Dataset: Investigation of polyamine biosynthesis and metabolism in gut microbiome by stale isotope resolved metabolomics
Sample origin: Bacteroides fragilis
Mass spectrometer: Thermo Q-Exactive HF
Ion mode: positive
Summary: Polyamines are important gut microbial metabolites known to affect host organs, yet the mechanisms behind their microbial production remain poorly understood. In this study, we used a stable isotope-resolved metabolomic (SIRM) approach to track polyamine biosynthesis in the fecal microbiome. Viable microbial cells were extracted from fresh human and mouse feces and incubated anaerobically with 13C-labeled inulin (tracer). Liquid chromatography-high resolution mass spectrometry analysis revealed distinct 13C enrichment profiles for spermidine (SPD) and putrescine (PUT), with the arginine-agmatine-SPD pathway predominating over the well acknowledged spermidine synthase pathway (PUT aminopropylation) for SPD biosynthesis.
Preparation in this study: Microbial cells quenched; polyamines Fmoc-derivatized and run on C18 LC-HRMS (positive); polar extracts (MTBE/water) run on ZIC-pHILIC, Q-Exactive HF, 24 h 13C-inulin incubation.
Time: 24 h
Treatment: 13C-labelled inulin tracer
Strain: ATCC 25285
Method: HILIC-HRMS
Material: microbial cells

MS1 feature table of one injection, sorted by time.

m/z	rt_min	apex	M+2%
524.2469	2.20	2.2e5	-
522.2203	2.20	2.2e5	-
343.1978	2.21	1.5e6	-
344.1820	2.21	1.5e6	-
261.0907	2.21	7.2e5	-
276.1557	2.21	6.6e5	-
488.2341	2.21	5.0e5	-
223.1079	2.21	4.9e5	-
314.1712	2.21	4.5e5	-
401.2035	2.21	4.3e5	-
405.1983	2.21	4.2e5	-
419.2137	2.21	4.2e5	-
318.2026	2.21	4.2e5	-
355.1614	2.21	3.9e5	-
542.2583	2.21	3.5e5	-
430.1936	2.21	3.5e5	-
331.1606	2.21	3.2e5	-
362.1924	2.21	3.1e5	-
550.2511	2.21	2.9e5	-
256.1757	2.21	2.8e5	-
447.2455	2.21	2.7e5	-
340.1983	2.21	2.7e5	-
317.1346	2.21	2.6e5	-
412.2192	2.21	2.5e5	-
325.1481	2.21	2.5e5	-
312.1919	2.21	2.4e5	-
499.2153	2.21	2.4e5	-
441.2348	2.21	2.3e5	-
284.1244	2.21	2.2e5	-
294.1548	2.22	2.3e6	-
304.1505	2.22	2.0e6	8
272.1607	2.22	2.0e6	-
318.1661	2.22	1.4e6	-
301.1509	2.22	1.4e6	-
279.1341	2.22	1.2e6	-
348.1768	2.22	1.2e6	-
334.1610	2.22	1.2e6	-
232.1294	2.22	1.1e6	-
329.1821	2.22	1.1e6	-
375.1880	2.22	1.1e6	-
455.2117	2.22	1.1e6	-
302.1712	2.22	1.1e6	-
190.1076	2.22	1.0e6	-
485.2359	2.22	1.0e6	-
328.1395	2.22	9.9e5	-
472.2410	2.22	8.9e5	-
205.1185	2.22	8.8e5	-
343.1615	2.22	8.7e5	-
421.2082	2.22	8.7e5	-
247.1117	2.22	8.3e5	-
361.1720	2.22	8.2e5	-
303.1665	2.22	7.7e5	-
274.1399	2.22	7.2e5	-
332.6583	2.22	6.7e5	-
359.1925	2.22	6.4e5	-
357.1770	2.22	6.4e5	-
304.1333	2.22	5.8e5	-
375.2238	2.22	5.4e5	-
320.1818	2.22	5.3e5	-
315.1664	2.22	5.1e5	-
220.1182	2.22	5.1e5	-
365.1922	2.22	5.0e5	-
389.2030	2.22	5.0e5	-
361.2077	2.22	4.9e5	-
242.1137	2.22	4.6e5	-
604.2985	2.22	4.6e5	-
358.1615	2.22	4.5e5	-
245.1497	2.22	4.4e5	-
525.2675	2.22	4.3e5	-
373.2084	2.22	4.3e5	-
204.1233	2.22	4.3e5	-
316.1507	2.22	4.3e5	-
440.2514	2.22	4.0e5	-
491.2513	2.22	3.9e5	-
255.1455	2.22	3.8e5	-
259.1291	2.22	3.8e5	-
263.1735	2.22	3.7e5	-
116.0710	2.22	3.7e5	-
587.2644	2.22	3.6e5	-
384.1879	2.22	3.5e5	-
367.2176	2.22	3.5e5	-
289.1508	2.22	3.4e5	-
272.1243	2.22	3.4e5	-
446.2603	2.22	3.4e5	-
239.1141	2.22	3.4e5	-
389.2398	2.22	3.2e5	-
394.1972	2.22	3.2e5	-
387.1877	2.22	3.2e5	-
570.2905	2.22	3.1e5	-
525.3397	2.22	3.0e5	-
403.2187	2.22	2.9e5	-
302.1349	2.22	2.9e5	-
234.1340	2.22	2.8e5	-
288.1555	2.22	2.7e5	-
568.2732	2.22	2.7e5	-
267.1341	2.22	2.7e5	-
174.1127	2.22	2.7e5	-
319.1608	2.22	2.6e5	-
569.2935	2.22	2.5e5	-
446.2434	2.22	2.5e5	-
326.1712	2.22	2.5e5	-
388.1826	2.22	2.5e5	-
376.1720	2.22	2.5e5	-
474.2556	2.22	2.5e5	-
442.2665	2.22	2.5e5	-
402.1981	2.22	2.4e5	-
469.7149	2.22	2.2e5	-
390.1982	2.22	2.2e5	-
143.1181	2.22	2.1e5	-
227.1029	2.23	2.5e6	-
414.1987	2.23	6.7e5	-
504.2632	2.23	6.2e5	-
373.1718	2.23	6.0e5	-
213.0872	2.23	5.4e5	-
295.1292	2.23	5.3e5	-
270.1450	2.23	5.0e5	-
544.7729	2.23	4.6e5	-
253.1186	2.23	3.7e5	-
391.1831	2.23	3.6e5	-
576.3041	2.23	3.4e5	-
526.2630	2.23	3.0e5	-
228.1165	2.23	2.9e5	-
269.1246	2.23	2.8e5	-
209.0923	2.23	2.8e5	-
395.2036	2.23	2.8e5	-
543.2409	2.23	2.7e5	-
452.2235	2.23	2.6e5	-
499.2530	2.23	2.4e5	-
392.1836	2.23	2.4e5	-
243.1579	2.23	2.2e5	-
472.2046	2.23	2.2e5	-
347.1563	2.24	3.9e5	-
575.2828	2.24	3.8e5	-
245.1333	2.24	3.4e5	-
278.1350	2.24	2.7e5	-
345.1862	2.24	2.3e5	-
281.1135	2.25	4.1e5	-
262.1400	2.25	3.2e5	-
276.1447	2.26	2.9e5	-
342.1773	2.26	2.6e5	-
231.0978	2.27	1.2e6	-
290.1349	2.27	6.5e5	-
248.1243	2.27	6.4e5	-
218.1139	2.27	6.1e5	-
248.1324	2.27	4.9e5	-
215.1029	2.27	4.5e5	-
223.6255	2.27	3.5e5	-
320.1455	2.27	2.2e5	-
192.1058	2.27	2.2e5	-
286.1399	2.28	2.0e6	-
280.1391	2.28	1.2e6	-
258.1087	2.28	1.0e6	-
233.1134	2.28	9.4e5	-
267.1089	2.28	8.9e5	-
176.0378	2.28	7.2e5	-
293.1134	2.28	3.7e5	-
312.1112	2.28	3.2e5	-
204.0869	2.28	2.6e5	-
195.1231	2.28	2.1e5	-
253.1297	2.29	7.8e5	-
260.1243	2.29	7.3e5	-
191.1028	2.29	6.8e5	-
132.0657	2.29	4.7e5	-
225.0985	2.29	4.6e5	-
243.0979	2.29	4.5e5	-
221.1134	2.29	3.8e5	-
330.1298	2.29	2.5e5	-
194.0484	2.30	5.0e5	-
321.1724	2.30	3.0e5	-
277.6563	2.30	2.2e5	-
371.2290	2.30	2.2e5	-
161.0922	2.31	2.1e6	-
276.1192	2.31	4.0e5	-
120.0659	2.32	2.3e5	-
304.8679	2.32	2.2e5	-
229.0644	2.33	3.3e5	-
262.1190	2.33	2.6e5	-
168.0769	2.34	1.6e6	-
124.0396	2.34	7.9e5	-
186.0875	2.34	6.0e5	-
134.0272	2.34	5.8e5	-
159.0766	2.34	5.6e5	-
198.0875	2.34	5.1e5	-
227.1137	2.34	5.0e5	-
228.0982	2.34	3.1e5	-
214.6346	2.34	2.6e5	-
244.0933	2.34	2.3e5	-
162.0762	2.35	1.7e6	-
144.0657	2.35	1.5e6	-
259.0927	2.35	1.4e6	-
217.0821	2.35	1.4e6	-
124.0872	2.35	4.1e5	-
261.1914	2.35	3.7e5	-
255.1090	2.35	2.6e5	-
102.0555	2.35	2.4e5	-
216.0981	2.35	2.3e5	-
188.0919	2.35	2.1e5	-
224.0587	2.36	2.8e5	-
139.0504	2.36	2.2e5	-
171.1130	2.38	1.4e6	-
